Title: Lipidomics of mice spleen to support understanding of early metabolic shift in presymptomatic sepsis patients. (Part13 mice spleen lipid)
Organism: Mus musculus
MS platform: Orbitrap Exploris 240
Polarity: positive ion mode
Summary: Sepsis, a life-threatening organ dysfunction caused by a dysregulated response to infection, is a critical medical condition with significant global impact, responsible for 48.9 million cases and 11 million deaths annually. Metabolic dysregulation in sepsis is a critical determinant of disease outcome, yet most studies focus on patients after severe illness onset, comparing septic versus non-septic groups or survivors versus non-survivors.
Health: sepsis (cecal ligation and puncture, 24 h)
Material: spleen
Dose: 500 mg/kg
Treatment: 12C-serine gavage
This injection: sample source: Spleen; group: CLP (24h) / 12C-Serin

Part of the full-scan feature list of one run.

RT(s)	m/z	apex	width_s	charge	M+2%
793	1026.283	2.0e6	4	1	84
793	769.560	1.7e6	4	-	-
793	764.571	1.3e6	16	-	-
793	789.080	1.1e6	8	-	-
793	805.215	9.4e5	6	-	-
793	781.449	9.2e5	2	-	-
793	801.589	9.1e5	12	-	-
793	830.607	8.5e5	9	-	-
793	601.518	8.0e5	3	-	-
793	849.625	6.6e5	3	-	-
793	869.647	6.1e5	11	-	-
793	776.073	5.6e5	13	-	-
793	704.517	5.3e5	5	-	-
793	726.535	5.0e5	5	-	-
794	678.603	1.8e6	3	1	-
794	664.588	1.7e6	4	1	-
794	1060.255	1.1e6	8	-	-
794	1260.031	9.8e5	3	1	-
794	1058.255	9.7e5	8	-	-
794	794.583	9.1e5	4	-	-
794	757.558	8.8e5	5	-	-
794	877.303	8.1e5	3	-	-
794	812.471	7.5e5	8	-	-
794	805.591	7.2e5	11	-	-
794	825.106	6.6e5	8	2	-
794	794.209	5.5e5	6	-	-
794	619.531	4.9e5	3	-	-
794	468.389	3.5e5	14	-	-
794	850.669	8.1e5	7	-	-
794	808.594	7.9e5	10	-	-
794	807.093	7.8e5	5	-	-
794	774.568	6.6e5	12	-	-
794	779.824	5.8e5	3	-	-
794	764.896	5.5e5	8	-	-
795	624.236	1.7e6	5	1	43
795	618.583	1.1e6	4	-	-
795	834.258	5.8e5	3	1	73
795	741.549	4.8e5	5	-	-
795	1337.867	4.3e5	3	-	-
795	756.442	4.0e5	7	-	-
796	766.572	1.2e6	6	-	-
796	640.564	6.7e5	3	-	-
796	839.866	6.4e5	7	-	-
796	805.096	5.7e5	10	-	-
796	761.445	5.5e5	9	-	-
796	777.698	5.2e5	5	-	-
796	750.219	5.1e5	5	-	-
796	816.224	4.9e5	4	-	-
796	807.347	4.7e5	5	-	-
796	845.243	4.4e5	6	-	-
796	839.990	4.3e5	3	-	-
796	754.890	4.0e5	3	-	-
796	780.591	1.8e6	5	1	-
796	790.462	6.9e5	8	-	-
796	823.357	5.9e5	6	-	-
796	815.975	5.5e5	5	-	-
796	784.245	5.3e5	5	-	-
796	841.742	5.3e5	3	-	-
796	756.560	5.2e5	9	-	-
796	767.899	5.0e5	5	-	-
796	749.999	5.0e5	7	-	-
796	863.633	4.9e5	8	-	-
796	828.859	4.6e5	3	-	-
796	696.650	4.6e5	7	-	-
796	823.478	4.4e5	7	-	-
796	790.705	4.3e5	3	-	-
796	828.984	4.2e5	6	-	-
796	1096.810	3.8e5	10	-	-
796	1049.206	3.6e5	5	-	-
796	771.234	3.6e5	5	-	-
796	846.996	3.5e5	5	-	-
797	790.582	9.4e5	5	-	-
797	761.560	6.9e5	8	-	-
797	861.631	6.0e5	8	-	-
797	803.471	5.3e5	8	-	-
797	848.998	4.8e5	6	-	-
797	843.243	4.8e5	5	-	-
797	823.230	4.8e5	7	-	-
797	797.964	4.7e5	7	-	-
797	841.493	4.7e5	7	-	-
797	915.676	4.7e5	4	-	-
797	1140.342	4.6e5	3	-	-
797	856.632	4.6e5	10	-	-
797	841.612	4.5e5	6	-	-
797	769.457	4.5e5	7	-	-
797	763.007	4.5e5	6	-	-
797	850.871	4.4e5	5	-	-
797	830.730	4.4e5	9	-	-
797	1105.263	4.3e5	5	-	-
797	797.839	4.3e5	4	-	-
797	1140.594	4.1e5	4	-	-
797	772.789	4.1e5	8	-	-
797	797.713	3.9e5	5	-	-
797	821.727	3.9e5	6	-	-
797	1087.247	3.8e5	4	-	-
797	835.989	3.8e5	5	-	-
797	452.395	2.9e5	12	-	-
797	816.479	2.7e5	4	-	-
798	813.684	2.2e6	5	1	-
798	774.252	2.0e6	4	1	67
